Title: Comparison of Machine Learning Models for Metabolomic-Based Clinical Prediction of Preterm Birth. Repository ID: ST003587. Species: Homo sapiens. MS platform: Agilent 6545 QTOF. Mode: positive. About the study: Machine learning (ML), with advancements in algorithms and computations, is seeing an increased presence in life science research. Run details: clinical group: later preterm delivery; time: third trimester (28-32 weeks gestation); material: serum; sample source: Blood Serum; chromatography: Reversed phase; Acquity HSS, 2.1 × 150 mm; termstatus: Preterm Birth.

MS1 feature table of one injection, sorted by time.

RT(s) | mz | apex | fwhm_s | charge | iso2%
187 | 253.152 | 4.3e2 | 3 | - | -
188 | 263.080 | 1.0e3 | 3 | - | -
188 | 155.065 | 4.6e2 | 4 | - | -
188 | 87.028 | 7.2e2 | 5 | - | -
188 | 170.996 | 4.4e2 | 3 | - | -
188 | 129.554 | 5.2e2 | 4 | - | -
189 | 107.542 | 8.6e2 | 5 | - | -
189 | 133.052 | 5.6e2 | 4 | - | -
189 | 178.122 | 4.8e2 | 40 | - | -
189 | 124.076 | 5.6e2 | 3 | - | -
190 | 224.089 | 1.9e3 | 8 | - | -
190 | 471.230 | 6.9e2 | 3 | - | -
190 | 237.655 | 4.3e2 | 3 | - | -
190 | 207.024 | 1.2e3 | 6 | - | -
190 | 144.081 | 4.3e2 | 6 | - | -
191 | 227.139 | 1.8e3 | 4 | - | -
191 | 195.110 | 1.7e3 | 4 | - | -
191 | 81.521 | 1.2e3 | 49 | - | -
191 | 332.206 | 9.7e2 | 4 | - | -
191 | 242.100 | 7.3e2 | 5 | - | -
191 | 193.083 | 5.2e2 | 4 | - | -
192 | 100.112 | 8.5e2 | 7 | - | -
192 | 168.101 | 6.7e2 | 6 | - | -
192 | 287.110 | 1.0e3 | 6 | - | -
192 | 176.128 | 6.2e2 | 6 | - | -
192 | 379.183 | 5.1e2 | 4 | - | -
193 | 146.118 | 1.7e3 | 4 | - | -
193 | 185.129 | 1.5e3 | 3 | - | -
193 | 239.031 | 4.7e2 | 4 | - | -
193 | 380.254 | 4.7e2 | 5 | - | -
194 | 208.095 | 2.0e3 | 10 | - | -
194 | 209.126 | 1.1e3 | 4 | - | -
194 | 261.121 | 2.8e3 | 14 | 1 | -
194 | 215.089 | 2.3e3 | 4 | - | -
194 | 165.053 | 6.3e2 | 4 | - | -
194 | 164.069 | 5.7e2 | 7 | - | -
194 | 221.090 | 5.5e2 | 6 | - | -
195 | 143.071 | 9.1e2 | 5 | - | -
195 | 214.144 | 4.7e2 | 3 | - | -
195 | 96.961 | 6.7e2 | 166 | - | -
195 | 183.100 | 5.7e2 | 7 | - | -
195 | 115.076 | 4.4e2 | 3 | - | -
195 | 323.157 | 1.6e3 | 11 | 1 | -
195 | 175.034 | 6.4e2 | 4 | - | -
195 | 88.510 | 4.5e2 | 14 | - | -
196 | 140.107 | 1.9e3 | 4 | - | -
196 | 237.084 | 1.1e3 | 3 | - | -
196 | 276.143 | 6.9e2 | 5 | - | -
196 | 220.146 | 1.2e3 | 4 | - | -
196 | 165.112 | 8.8e2 | 3 | - | -
196 | 302.129 | 4.8e2 | 9 | - | -
196 | 257.099 | 2.7e3 | 4 | 1 | -
196 | 283.165 | 1.0e3 | 10 | - | -
196 | 491.655 | 4.8e2 | 3 | - | -
197 | 404.215 | 2.2e3 | 4 | 1 | -
197 | 189.076 | 1.2e3 | 5 | - | -
197 | 335.157 | 4.9e2 | 10 | - | -
197 | 91.505 | 4.8e2 | 32 | - | -
197 | 222.144 | 4.7e2 | 4 | - | -
197 | 185.115 | 1.9e3 | 4 | - | -
197 | 244.129 | 5.3e2 | 4 | - | -
197 | 109.101 | 4.2e2 | 2 | - | -
198 | 250.105 | 1.1e3 | 4 | - | -
198 | 211.094 | 2.9e3 | 13 | 1 | -
198 | 222.112 | 4.3e2 | 5 | - | -
199 | 209.079 | 2.0e3 | 5 | - | -
199 | 213.073 | 1.8e3 | 4 | - | -
199 | 187.077 | 7.8e2 | 3 | - | -
199 | 173.080 | 4.5e2 | 5 | - | -
199 | 191.093 | 9.9e2 | 3 | - | -
199 | 199.058 | 1.4e3 | 7 | - | -
199 | 192.099 | 5.7e2 | 3 | - | -
200 | 195.113 | 6.4e2 | 4 | - | -
200 | 171.063 | 4.3e2 | 6 | - | -
200 | 197.128 | 5.5e2 | 3 | - | -
200 | 273.130 | 4.8e2 | 5 | - | -
200 | 582.298 | 1.8e3 | 4 | 1 | -
200 | 225.074 | 1.6e3 | 6 | - | -
200 | 195.075 | 1.3e3 | 3 | - | -
200 | 180.102 | 6.0e2 | 4 | - | -
201 | 182.079 | 1.3e3 | 4 | - | -
201 | 395.178 | 6.3e2 | 9 | - | -
201 | 289.125 | 5.4e2 | 6 | - | -
201 | 368.152 | 5.2e2 | 5 | - | -
201 | 542.293 | 1.6e3 | 3 | 1 | -
201 | 89.531 | 9.1e2 | 4 | - | -
201 | 247.049 | 1.7e3 | 4 | - | -
201 | 351.152 | 9.5e2 | 6 | - | -
201 | 145.086 | 8.5e2 | 3 | - | -
201 | 98.536 | 4.4e2 | 3 | - | -
201 | 324.141 | 4.3e2 | 3 | - | -
201 | 109.064 | 4.3e2 | 4 | - | -
202 | 139.073 | 1.1e3 | 3 | - | -
202 | 260.149 | 9.2e2 | 6 | - | -
202 | 277.115 | 8.7e2 | 6 | - | -
202 | 201.044 | 7.3e2 | 4 | - | -
202 | 167.997 | 5.6e2 | 4 | - | -
202 | 167.068 | 4.8e2 | 7 | - | -
202 | 334.173 | 8.0e2 | 3 | - | -
202 | 184.097 | 1.6e3 | 4 | - | -
202 | 275.086 | 1.4e3 | 3 | - | -
202 | 163.035 | 1.2e3 | 4 | - | -
202 | 171.100 | 1.2e3 | 4 | - | -
202 | 267.131 | 1.0e3 | 4 | - | -
202 | 170.081 | 6.5e2 | 3 | - | -
202 | 186.082 | 6.0e2 | 3 | - | -
203 | 367.183 | 1.6e3 | 5 | - | -
203 | 425.188 | 1.3e3 | 3 | - | -
203 | 521.334 | 1.0e3 | 4 | 1 | 32
203 | 175.097 | 6.6e2 | 3 | - | -
203 | 211.144 | 4.4e2 | 4 | - | -
203 | 202.108 | 1.1e3 | 4 | - | -
203 | 156.102 | 5.1e2 | 7 | - | -
203 | 437.311 | 4.7e2 | 2 | - | -
204 | 178.084 | 2.1e3 | 7 | - | -
204 | 120.081 | 1.8e3 | 5 | - | -
204 | 225.123 | 8.5e2 | 4 | - | -
204 | 298.096 | 5.8e2 | 3 | - | -
204 | 316.162 | 4.3e2 | 4 | - | -
204 | 321.142 | 1.3e3 | 4 | - | -
204 | 299.159 | 7.4e2 | 4 | - | -
204 | 267.169 | 5.7e2 | 2 | - | -
204 | 249.157 | 5.7e2 | 3 | - | -
204 | 184.133 | 4.3e2 | 5 | - | -
204 | 256.175 | 6.0e2 | 3 | - | -
204 | 323.101 | 4.8e2 | 3 | - | -
204 | 102.092 | 4.3e2 | 4 | - | -
205 | 239.148 | 2.1e3 | 3 | - | -
205 | 139.052 | 6.5e2 | 3 | - | -
205 | 133.052 | 4.8e2 | 2 | - | -
205 | 166.085 | 2.7e3 | 5 | - | -
205 | 219.054 | 1.5e3 | 3 | - | -
205 | 107.542 | 7.0e2 | 2 | - | -
205 | 89.060 | 6.7e2 | 2 | - | -
206 | 167.002 | 1.1e3 | 4 | - | -
206 | 144.102 | 9.7e2 | 5 | - | -
206 | 73.065 | 8.2e2 | 3 | - | -
206 | 126.091 | 4.9e2 | 2 | - | -
206 | 173.019 | 1.3e3 | 4 | - | -
206 | 111.044 | 9.5e2 | 4 | - | -
206 | 569.291 | 8.9e2 | 4 | - | -
206 | 87.028 | 6.8e2 | 3 | - | -
206 | 180.064 | 6.7e2 | 7 | - | -
206 | 548.379 | 4.8e2 | 8 | - | -
206 | 151.038 | 5.4e2 | 4 | - | -
207 | 117.103 | 8.7e2 | 4 | - | -
207 | 346.174 | 6.1e2 | 6 | - | -
207 | 257.099 | 2.7e3 | 6 | - | -
207 | 693.365 | 1.2e3 | 3 | 1 | -
207 | 241.154 | 7.0e2 | 5 | - | -
207 | 307.162 | 5.5e2 | 6 | - | -
207 | 478.251 | 2.4e3 | 5 | 1 | -
207 | 122.025 | 7.1e2 | 3 | - | -
207 | 142.539 | 6.3e2 | 5 | - | -
207 | 462.220 | 4.6e2 | 10 | - | -
207 | 485.246 | 4.5e2 | 2 | - | -
208 | 379.183 | 2.5e3 | 3 | 1 | -
208 | 267.133 | 1.3e3 | 4 | - | -
208 | 203.054 | 1.2e3 | 5 | - | -
208 | 117.058 | 1.0e3 | 3 | - | -
208 | 239.144 | 5.6e2 | 2 | - | -
208 | 275.110 | 2.3e3 | 4 | - | -
208 | 249.061 | 1.9e3 | 5 | 1 | -
208 | 143.072 | 1.8e3 | 4 | - | -
208 | 142.065 | 1.5e3 | 3 | - | -
208 | 302.147 | 1.3e3 | 3 | - | -
208 | 270.094 | 1.3e3 | 3 | - | -
208 | 200.128 | 1.1e3 | 3 | - | -
208 | 289.049 | 1.1e3 | 4 | - | -
208 | 323.157 | 9.6e2 | 4 | - | -
208 | 115.054 | 6.5e2 | 4 | - | -
208 | 635.324 | 5.5e2 | 4 | - | -
208 | 406.194 | 5.3e2 | 2 | - | -
208 | 243.045 | 4.9e2 | 3 | - | -
208 | 651.222 | 4.6e2 | 2 | - | -
208 | 431.168 | 4.2e2 | 2 | - | -
208 | 394.233 | 2.7e3 | 7 | 1 | -
208 | 130.065 | 2.4e3 | 4 | - | -
208 | 160.076 | 1.2e3 | 3 | - | -
208 | 447.132 | 6.3e2 | 3 | - | -
208 | 91.054 | 6.2e2 | 4 | - | -
208 | 420.210 | 5.9e2 | 5 | - | -
209 | 238.106 | 6.4e2 | 13 | - | -
209 | 335.091 | 6.2e2 | 4 | - | -
209 | 596.312 | 5.1e2 | 5 | - | -
209 | 431.226 | 2.0e3 | 3 | - | -
209 | 301.125 | 2.5e3 | 5 | - | -
209 | 515.283 | 1.3e3 | 3 | - | -
209 | 256.115 | 8.4e2 | 4 | - | -
210 | 464.235 | 1.9e3 | 4 | 1 | -
210 | 200.091 | 7.2e2 | 4 | - | -
210 | 114.092 | 1.5e3 | 4 | - | -
210 | 289.125 | 1.4e3 | 4 | - | -
210 | 196.095 | 5.9e2 | 6 | - | -
210 | 321.150 | 6.0e2 | 6 | - | -
211 | 297.093 | 5.0e2 | 6 | - | -
211 | 269.099 | 9.3e2 | 14 | - | -
211 | 197.128 | 7.8e2 | 7 | - | -
211 | 299.113 | 5.5e2 | 4 | - | -
211 | 259.115 | 5.0e2 | 10 | - | -
211 | 240.122 | 4.8e2 | 4 | - | -
211 | 185.115 | 2.2e3 | 3 | - | -
211 | 193.084 | 1.7e3 | 5 | - | -
211 | 172.052 | 1.2e3 | 3 | - | -
211 | 295.114 | 4.7e2 | 2 | - | -
212 | 233.063 | 1.5e3 | 3 | - | -
212 | 189.124 | 1.4e3 | 4 | - | -
212 | 281.112 | 9.7e2 | 4 | - | -
212 | 102.092 | 6.3e2 | 3 | - | -
212 | 177.051 | 4.6e2 | 3 | - | -
212 | 397.305 | 1.4e3 | 3 | - | -
212 | 236.128 | 1.3e3 | 4 | - | -
212 | 173.108 | 1.2e3 | 3 | - | -
212 | 237.159 | 8.7e2 | 4 | - | -
213 | 199.058 | 1.2e3 | 3 | - | -
213 | 258.170 | 4.4e2 | 4 | - | -
213 | 231.170 | 2.4e3 | 3 | 1 | -
213 | 167.068 | 1.4e3 | 4 | - | -
213 | 325.125 | 6.4e2 | 4 | - | -
213 | 286.125 | 5.5e2 | 3 | - | -
213 | 320.165 | 4.8e2 | 15 | - | -
213 | 253.154 | 4.6e2 | 5 | - | -
214 | 404.215 | 2.2e3 | 7 | 1 | -
214 | 337.172 | 1.4e3 | 4 | - | -
214 | 693.366 | 7.9e2 | 5 | - | -
214 | 575.303 | 7.1e2 | 4 | - | -
214 | 189.014 | 5.0e2 | 6 | - | -
214 | 448.240 | 1.3e3 | 5 | 1 | -
214 | 150.044 | 2.1e3 | 3 | - | -
214 | 131.036 | 1.9e3 | 4 | - | -
214 | 261.064 | 1.8e3 | 4 | - | -
214 | 226.016 | 1.4e3 | 4 | - | -
214 | 299.080 | 1.3e3 | 3 | - | -
214 | 97.991 | 5.9e2 | 4 | - | -
214 | 291.133 | 5.2e2 | 6 | - | -
214 | 237.004 | 4.4e2 | 3 | - | -
215 | 187.096 | 2.1e3 | 4 | - | -
215 | 582.298 | 1.4e3 | 3 | 1 | -
215 | 96.521 | 1.1e3 | 4 | - | -
215 | 210.044 | 1.1e3 | 4 | - | -
215 | 379.133 | 8.9e2 | 2 | - | -
215 | 215.023 | 6.7e2 | 4 | - | -
215 | 283.124 | 5.4e2 | 3 | - | -
215 | 195.149 | 5.0e2 | 3 | - | -
215 | 410.228 | 1.3e3 | 6 | - | -
215 | 617.314 | 1.2e3 | 11 | - | -
215 | 335.157 | 7.0e2 | 6 | - | -
215 | 126.091 | 2.0e3 | 3 | - | -
215 | 545.293 | 2.0e3 | 6 | 1 | -
215 | 209.129 | 1.8e3 | 3 | - | -
215 | 543.284 | 1.2e3 | 5 | 1 | -
215 | 128.107 | 8.2e2 | 4 | - | -
215 | 148.112 | 4.3e2 | 4 | - | -
216 | 103.590 | 9.2e2 | 3 | - | -
216 | 122.095 | 5.0e2 | 9 | - | -
216 | 85.012 | 4.7e2 | 3 | - | -
216 | 180.064 | 4.7e2 | 4 | - | -
216 | 56.050 | 4.6e2 | 2 | - | -
216 | 122.031 | 4.2e2 | 2 | - | -
216 | 418.228 | 2.3e3 | 9 | 1 | -
216 | 184.170 | 2.1e3 | 3 | - | -
216 | 245.099 | 2.0e3 | 7 | - | -
216 | 168.100 | 1.1e3 | 4 | - | -
216 | 243.120 | 1.1e3 | 5 | - | -
216 | 182.081 | 1.1e3 | 5 | - | -
216 | 211.058 | 7.9e2 | 4 | - | -
216 | 200.129 | 7.3e2 | 4 | - | -
217 | 154.084 | 2.4e3 | 3 | - | -
217 | 158.118 | 1.7e3 | 4 | - | -
217 | 219.110 | 2.8e3 | 3 | 1 | -
217 | 132.102 | 1.9e3 | 4 | - | -
217 | 221.079 | 1.3e3 | 9 | - | -
217 | 180.100 | 1.1e3 | 7 | - | -
217 | 259.151 | 1.5e3 | 3 | - | -
217 | 271.165 | 6.2e2 | 4 | - | -
217 | 216.055 | 5.5e2 | 2 | - | -
217 | 515.283 | 4.6e2 | 3 | - | -
217 | 69.994 | 4.2e2 | 5 | - | -
218 | 275.136 | 1.1e3 | 9 | - | -
218 | 374.203 | 4.5e2 | 3 | - | -
218 | 197.084 | 6.9e2 | 4 | - | -
218 | 175.085 | 4.3e2 | 3 | - | -
218 | 316.211 | 6.0e2 | 4 | - | -
219 | 189.124 | 1.9e3 | 3 | - | -
219 | 556.309 | 4.8e2 | 4 | - | -
219 | 437.225 | 8.4e2 | 3 | - | -
219 | 222.075 | 4.2e2 | 2 | - | -
219 | 215.089 | 2.4e3 | 4 | - | -
219 | 190.084 | 5.1e2 | 3 | - | -
220 | 117.549 | 1.3e3 | 4 | - | -
220 | 76.523 | 5.4e2 | 3 | - | -
220 | 258.169 | 4.5e2 | 3 | - | -
220 | 97.036 | 2.8e3 | 3 | - | -
220 | 249.157 | 2.6e3 | 3 | 1 | -
220 | 413.215 | 1.9e3 | 5 | - | -
220 | 198.044 | 1.8e3 | 3 | - | -
220 | 125.536 | 5.0e2 | 3 | - | -
220 | 227.175 | 2.7e3 | 3 | 1 | -
220 | 106.042 | 4.9e2 | 6 | - | -
220 | 161.058 | 4.6e2 | 3 | - | -
221 | 257.165 | 2.6e3 | 4 | - | -
221 | 171.099 | 1.2e3 | 4 | - | -
221 | 207.063 | 7.7e2 | 13 | - | -
221 | 234.110 | 2.3e3 | 3 | - | -
221 | 213.073 | 8.3e2 | 5 | - | -
221 | 172.097 | 7.6e2 | 3 | - | -
221 | 194.079 | 4.8e2 | 8 | - | -
222 | 158.096 | 7.3e2 | 5 | - | -
222 | 303.141 | 1.9e3 | 5 | - | -
222 | 344.157 | 1.3e3 | 3 | - | -
222 | 272.186 | 9.2e2 | 4 | - | -
222 | 101.950 | 8.3e2 | 77 | - | -
222 | 184.097 | 5.8e2 | 4 | - | -
223 | 223.141 | 1.3e3 | 3 | - | -
223 | 238.105 | 6.9e2 | 4 | - | -
223 | 142.976 | 6.5e2 | 91 | - | -
223 | 265.190 | 6.3e2 | 3 | - | -
223 | 217.098 | 2.1e3 | 3 | - | -
223 | 300.202 | 1.0e3 | 3 | - | -
223 | 161.064 | 6.3e2 | 4 | - | -
224 | 163.074 | 2.5e3 | 3 | - | -
224 | 225.044 | 2.4e3 | 3 | - | -
224 | 283.174 | 7.5e2 | 2 | - | -
224 | 160.064 | 5.2e2 | 2 | - | -
224 | 112.076 | 4.5e2 | 3 | - | -
224 | 114.055 | 4.2e2 | 4 | - | -
224 | 122.045 | 2.3e3 | 3 | - | -
224 | 131.049 | 2.2e3 | 4 | - | -
224 | 102.092 | 2.1e3 | 6 | - | -
224 | 81.017 | 1.5e3 | 4 | - | -
224 | 130.030 | 1.4e3 | 3 | - | -
224 | 110.536 | 1.0e3 | 3 | - | -
224 | 136.047 | 8.6e2 | 4 | - | -
224 | 102.032 | 8.0e2 | 3 | - | -
224 | 142.054 | 6.9e2 | 3 | - | -
224 | 180.578 | 6.6e2 | 3 | - | -
224 | 297.093 | 5.0e2 | 5 | - | -
224 | 109.517 | 4.5e2 | 3 | - | -
224 | 335.157 | 1.2e3 | 4 | - | -
224 | 193.997 | 5.9e2 | 37 | - | -
224 | 187.096 | 5.3e2 | 12 | - | -
224 | 291.131 | 4.4e2 | 4 | - | -
225 | 249.070 | 9.3e2 | 3 | - | -
225 | 151.077 | 5.8e2 | 5 | - | -
225 | 365.177 | 5.5e2 | 7 | - | -
225 | 269.099 | 4.9e2 | 26 | - | -
225 | 133.539 | 4.6e2 | 7 | - | -
225 | 653.362 | 8.2e2 | 4 | 1 | -
225 | 169.086 | 7.0e2 | 6 | - | -
226 | 252.134 | 7.8e2 | 3 | - | -
226 | 159.113 | 1.3e3 | 3 | - | -
226 | 239.046 | 5.2e2 | 6 | - | -
226 | 273.130 | 4.2e2 | 11 | - | -
226 | 245.099 | 1.4e3 | 4 | - | -
226 | 239.138 | 1.2e3 | 4 | - | -
226 | 352.222 | 7.0e2 | 4 | - | -
226 | 226.111 | 5.6e2 | 12 | - | -
227 | 140.107 | 1.8e3 | 3 | - | -
227 | 330.178 | 1.7e3 | 3 | 1 | -
227 | 154.086 | 4.8e2 | 4 | - | -
227 | 319.135 | 1.7e3 | 4 | - | -
227 | 211.144 | 4.4e2 | 2 | - | -
227 | 237.110 | 5.7e2 | 7 | - | -
227 | 155.107 | 4.2e2 | 3 | - | -
228 | 190.084 | 2.6e3 | 3 | 1 | -
228 | 185.079 | 1.3e3 | 4 | - | -
228 | 283.115 | 6.1e2 | 9 | - | -
228 | 236.090 | 5.4e2 | 3 | - | -
228 | 804.433 | 4.8e2 | 3 | - | -
228 | 168.101 | 8.3e2 | 4 | - | -
228 | 388.184 | 7.7e2 | 5 | - | -
229 | 125.107 | 1.1e3 | 4 | - | -
229 | 193.084 | 9.3e2 | 5 | - | -
229 | 379.184 | 7.2e2 | 4 | - | -
229 | 432.210 | 5.4e2 | 3 | - | -
229 | 251.088 | 4.4e2 | 4 | - | -
229 | 171.113 | 3.0e3 | 3 | - | -
229 | 205.084 | 2.2e3 | 3 | - | -
229 | 144.102 | 1.7e3 | 4 | - | -
229 | 617.314 | 7.7e2 | 6 | - | -
229 | 123.092 | 5.6e2 | 59 | - | -
229 | 410.228 | 4.8e2 | 2 | - | -
229 | 221.079 | 2.7e3 | 3 | 1 | -
229 | 178.084 | 2.7e3 | 3 | - | -
229 | 344.157 | 6.2e2 | 4 | - | -
229 | 156.102 | 4.8e2 | 4 | - | -
229 | 315.148 | 1.6e3 | 3 | 3 | -
229 | 295.129 | 1.6e3 | 4 | - | -
229 | 472.218 | 4.9e2 | 3 | 2 | -
230 | 158.154 | 1.5e3 | 3 | - | -
230 | 464.236 | 1.4e3 | 4 | 2 | -
230 | 174.058 | 1.3e3 | 3 | - | -
230 | 160.052 | 1.2e3 | 3 | - | -
230 | 197.128 | 8.9e2 | 4 | - | -
230 | 243.083 | 5.9e2 | 6 | - | -
230 | 177.052 | 5.2e2 | 6 | - | -
230 | 243.120 | 2.8e3 | 4 | - | -
230 | 197.079 | 2.1e3 | 7 | - | -
230 | 505.301 | 1.3e3 | 14 | - | -
230 | 182.035 | 1.3e3 | 3 | - | -
